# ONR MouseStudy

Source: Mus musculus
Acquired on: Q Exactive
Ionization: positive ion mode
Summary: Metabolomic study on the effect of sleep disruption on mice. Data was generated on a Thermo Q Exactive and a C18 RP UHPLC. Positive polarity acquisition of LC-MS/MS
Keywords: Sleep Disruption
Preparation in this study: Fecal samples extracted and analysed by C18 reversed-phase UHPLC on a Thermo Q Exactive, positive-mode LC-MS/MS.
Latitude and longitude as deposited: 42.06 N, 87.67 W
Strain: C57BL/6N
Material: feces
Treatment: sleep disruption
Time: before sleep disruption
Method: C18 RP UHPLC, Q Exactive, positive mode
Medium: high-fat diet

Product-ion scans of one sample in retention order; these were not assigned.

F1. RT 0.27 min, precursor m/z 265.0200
strong (20-100%): [122.071 144.048 218.984]
medium (5-20%): [98.975 123.075 158.997 200.973 219.985]
weak (0-5%): [177.007]

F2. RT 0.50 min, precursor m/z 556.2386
strong (20-100%): [138.055 227.103]
medium (5-20%): [96.044 126.055 167.081 168.066 228.106 297.144 338.111]

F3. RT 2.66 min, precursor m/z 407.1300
strong (20-100%): [202.084 325.152]
medium (5-20%): [86.097 146.057 203.088 326.155]

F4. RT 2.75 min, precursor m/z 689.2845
strong (20-100%): [343.165 344.173]
medium (5-20%): [285.159 345.177 466.234 469.257 591.318 689.285]
weak (0-5%): [440.217 565.302]

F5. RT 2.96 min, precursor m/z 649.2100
strong (20-100%): [534.219 535.222]
medium (5-20%): [536.264 552.229]
weak (0-5%): [86.096]

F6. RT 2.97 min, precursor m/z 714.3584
strong (20-100%): [145.028 177.055 209.081]
medium (5-20%): [72.081 149.060 167.071 178.058 181.086 201.055 210.086 265.154 267.170 443.221]
weak (0-5%): [179.070 192.079 355.117 441.201]

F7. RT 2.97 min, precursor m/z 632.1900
strong (20-100%): [534.219 535.223]
medium (5-20%): [86.097 148.004 393.240 411.251 518.247 536.264 552.229]

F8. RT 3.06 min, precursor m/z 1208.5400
strong (20-100%): [126.022 337.252 462.267 480.277]
medium (5-20%): [199.148 208.064 209.133 227.144 227.178 319.241 338.255 463.270 481.281 498.287 516.297]
weak (0-5%): [213.163 533.321]

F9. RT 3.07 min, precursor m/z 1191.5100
strong (20-100%): [126.022 319.242 337.252 462.267 463.270 480.277]
medium (5-20%): [159.117 199.148 208.064 209.133 213.163 227.143 227.179 241.195 338.256 498.288]
weak (0-5%): [320.244 481.281]

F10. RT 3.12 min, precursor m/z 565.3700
strong (20-100%): [565.373]
medium (5-20%): [86.097]
weak (0-5%): [72.081 91.928 95.086 107.086 137.059 148.004 184.892 187.111 294.738 312.000 332.385 425.815 528.381]

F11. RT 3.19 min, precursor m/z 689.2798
strong (20-100%): [180.102 303.170 344.172 399.123 468.249]
medium (5-20%): [124.076 164.070 181.106 275.138 301.155 343.165 469.255]
weak (0-5%): [86.096 345.176 400.126]

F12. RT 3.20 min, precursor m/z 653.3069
strong (20-100%): [167.070 181.050 193.086 215.070 250.143 267.170 319.096 337.106 351.123 352.127 369.133]
medium (5-20%): [72.081 137.060 161.060 168.074 187.075 216.074 259.075 268.173 287.070 291.100 305.080 336.100 370.137 537.239]

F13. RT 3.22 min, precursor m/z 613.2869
strong (20-100%): [126.022 319.242 337.252 365.147 462.267 463.270 480.277]
medium (5-20%): [159.117 199.148 202.084 208.064 209.132 213.164 227.143 227.178 313.152 320.245 321.157 325.152 338.255 366.150 481.281 490.230 498.288 499.292 516.298]
weak (0-5%): [185.132 211.148]

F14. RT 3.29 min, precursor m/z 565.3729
strong (20-100%): [565.373]
weak (0-5%): [78.040 81.070 105.044 107.086 110.071 120.081 122.071 137.060 173.133 267.173 431.314 439.471 536.645 547.360]

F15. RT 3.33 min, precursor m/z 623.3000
strong (20-100%): [72.081 137.060 177.055 203.070 250.143 267.170]
medium (5-20%): [138.064 180.102 251.106 279.102 301.153 311.128 330.828 339.123 466.233]
weak (0-5%): [86.097 223.170 251.149 268.172 299.138]

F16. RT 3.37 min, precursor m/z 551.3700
strong (20-100%): [86.096 119.049 119.086 178.892 180.081]

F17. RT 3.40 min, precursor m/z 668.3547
strong (20-100%): [137.060 177.055]
medium (5-20%): [145.028 178.058 181.086]
weak (0-5%): [140.068]

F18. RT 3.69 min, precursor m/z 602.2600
strong (20-100%): [137.060]
medium (5-20%): [138.063 148.004 164.921 357.132 375.143 486.265]
weak (0-5%): [181.085 299.140]

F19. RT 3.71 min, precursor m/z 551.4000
strong (20-100%): [551.397]
medium (5-20%): [109.101]
weak (0-5%): [81.070 91.928 95.086 107.085 108.137 119.085 121.101 123.081 123.117 126.021 126.892 135.117 145.101 147.117 189.163 213.164 320.242 355.266 399.323 413.262 493.208 511.219]

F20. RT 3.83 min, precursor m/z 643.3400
strong (20-100%): [126.022 180.102 238.074]
medium (5-20%): [162.091 181.105 206.081 303.170 308.110 395.332 413.340]
weak (0-5%): [400.222]

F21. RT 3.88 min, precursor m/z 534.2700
strong (20-100%): [429.230 447.242 448.245 465.252 466.255]
medium (5-20%): [411.222 430.234 511.256]
weak (0-5%): [493.248]

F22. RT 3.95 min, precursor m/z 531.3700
strong (20-100%): [531.369]
weak (0-5%): [81.070 95.085 107.085 109.101 126.075 137.060 161.133 171.117 400.690]

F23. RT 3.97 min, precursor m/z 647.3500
strong (20-100%): [131.001 140.068 149.012 177.007 647.347]
medium (5-20%): [56.965 139.895 180.103 193.087]
weak (0-5%): [63.919 86.097 100.072]

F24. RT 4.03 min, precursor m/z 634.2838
strong (20-100%): [154.932 172.943 190.953 195.958 213.969 395.225 413.236 493.195]
medium (5-20%): [136.922 396.230 414.238 511.200 529.215]
weak (0-5%): [159.117 431.246]

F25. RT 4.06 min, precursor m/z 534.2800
strong (20-100%): [447.241 465.252 466.255]
medium (5-20%): [411.221 429.232 448.246 483.263 493.247 511.258]

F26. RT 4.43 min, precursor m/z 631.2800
strong (20-100%): [140.068 329.117 347.128]
medium (5-20%): [145.056 180.102 222.044 240.052 259.953 336.205 348.131 349.784 359.127 365.138 506.198 589.976 631.276]
weak (0-5%): [63.929 69.070 91.078]

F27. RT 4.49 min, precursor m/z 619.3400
strong (20-100%): [202.084 314.154 315.167 316.171]
medium (5-20%): [148.004 148.073 203.087 313.153 315.204 326.156 327.166]
weak (0-5%): [140.068 146.058 328.173]

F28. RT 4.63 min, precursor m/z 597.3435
strong (20-100%): [162.055 190.050 208.060 597.340]
medium (5-20%): [126.022 464.282]

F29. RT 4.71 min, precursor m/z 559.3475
strong (20-100%): [85.028 168.038 413.266 414.269]
medium (5-20%): [151.011 415.272 559.342]

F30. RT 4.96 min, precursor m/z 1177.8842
strong (20-100%): [357.279]
medium (5-20%): [339.268 358.282 375.289]
weak (0-5%): [215.179 221.154]

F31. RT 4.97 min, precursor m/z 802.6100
strong (20-100%): [357.279 358.282 413.266]
medium (5-20%): [339.268 355.263 356.267 375.289 410.326]
weak (0-5%): [215.179 374.277 408.311 409.315]

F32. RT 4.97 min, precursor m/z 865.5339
strong (20-100%): [80.948 437.263 473.240]
medium (5-20%): [82.945 438.269 473.323 474.244]
weak (0-5%): [474.327]

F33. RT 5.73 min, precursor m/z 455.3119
strong (20-100%): [173.021 455.313]
medium (5-20%): [174.024]

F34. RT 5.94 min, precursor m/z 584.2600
strong (20-100%): [282.276 283.282 286.131 299.138]
medium (5-20%): [227.118 281.294 299.305 300.142 300.308 538.537 584.264]
weak (0-5%): [287.134]

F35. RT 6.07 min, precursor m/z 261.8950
strong (20-100%): [152.984 176.001 177.996 194.011 196.006 238.001]
medium (5-20%): [136.086 145.165 150.066 154.980 170.995 172.991 195.014 201.077 239.998]

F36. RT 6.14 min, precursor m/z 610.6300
strong (20-100%): [281.294 282.278 310.309]
medium (5-20%): [238.062 283.280 309.325 327.336 356.716 565.564 566.566]
weak (0-5%): [53.911]

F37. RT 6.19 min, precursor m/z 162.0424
strong (20-100%): [110.005 119.010 121.016 132.991 139.027 162.043]
medium (5-20%): [114.956 114.980 116.972 118.015 119.061 120.047 120.056 122.071 122.084 134.986 135.092 157.986]
weak (0-5%): [98.000 121.076 134.071]

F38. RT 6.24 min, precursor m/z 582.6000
strong (20-100%): [281.294 282.278 299.306]
medium (5-20%): [283.282 537.533]
weak (0-5%): [282.306 538.540]

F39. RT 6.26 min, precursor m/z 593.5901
strong (20-100%): [309.326 310.309 311.313 327.337]
medium (5-20%): [270.100 328.341]
weak (0-5%): [246.070 300.745 379.420]

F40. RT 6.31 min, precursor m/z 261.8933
strong (20-100%): [170.995 176.001 177.996 194.011 196.006 238.002]
medium (5-20%): [107.060 152.984 172.990 195.014 239.996]
weak (0-5%): [154.980 178.988 201.077 219.990]

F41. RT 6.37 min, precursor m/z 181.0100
strong (20-100%): [116.972 139.988]
medium (5-20%): [98.961 125.972 140.996 164.082]
weak (0-5%): [57.935 117.981]

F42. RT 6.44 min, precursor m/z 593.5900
strong (20-100%): [309.326 310.309]
medium (5-20%): [311.313 327.336]
weak (0-5%): [82.976 106.875 305.862]

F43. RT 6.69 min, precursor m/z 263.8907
strong (20-100%): [177.996 196.006 198.004 239.997]
medium (5-20%): [154.980 172.990 197.007 216.982 221.105]

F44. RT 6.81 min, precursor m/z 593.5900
strong (20-100%): [309.326 310.309 311.313]
medium (5-20%): [327.336]

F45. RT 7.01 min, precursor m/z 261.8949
strong (20-100%): [170.995 176.000 177.996 194.011 196.006 238.001]
medium (5-20%): [152.984 172.990 177.004 195.014 239.996]
weak (0-5%): [107.060 154.980 201.076 219.992 244.121]

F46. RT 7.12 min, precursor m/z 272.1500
strong (20-100%): [190.098 230.140 231.123 232.070 272.150]
medium (5-20%): [124.087 125.071 148.087 267.881]
weak (0-5%): [50.012 77.087 150.066 176.063 194.997 229.108]

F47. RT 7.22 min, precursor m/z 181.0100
strong (20-100%): [116.972 139.988]
medium (5-20%): [98.961 140.082 140.996 141.066 164.082]
weak (0-5%): [117.981 125.972]

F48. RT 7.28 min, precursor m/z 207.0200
strong (20-100%): [115.964 124.087 165.114 166.097]
medium (5-20%): [83.060 133.975 148.087 149.071 150.066 166.117]
weak (0-5%): [184.001 190.097]

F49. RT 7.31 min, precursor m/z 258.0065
strong (20-100%): [87.977 104.008 190.020]
medium (5-20%): [90.977 105.004 107.061 147.014]
weak (0-5%): [124.087]

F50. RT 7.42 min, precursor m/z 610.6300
strong (20-100%): [281.293 282.278 283.282 299.305 309.326 310.309 565.567]
medium (5-20%): [64.978 129.852 142.895 311.312 327.336 566.571]
weak (0-5%): [85.049 107.967 249.994 266.034]

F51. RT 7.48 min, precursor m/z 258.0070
strong (20-100%): [87.977 104.008 190.019]
medium (5-20%): [90.977 105.004 147.014]

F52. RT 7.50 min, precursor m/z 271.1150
strong (20-100%): [230.140 231.124 271.114]
medium (5-20%): [135.003 148.087 162.998]
weak (0-5%): [149.071]

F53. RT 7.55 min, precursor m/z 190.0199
strong (20-100%): [87.977 104.008]
medium (5-20%): [105.004 107.060 118.949 119.957 120.965 121.973 123.972 125.071 136.960 148.087 149.082 172.087 173.082]
weak (0-5%): [62.982 73.029 84.044 120.949 122.965 130.024 165.962]
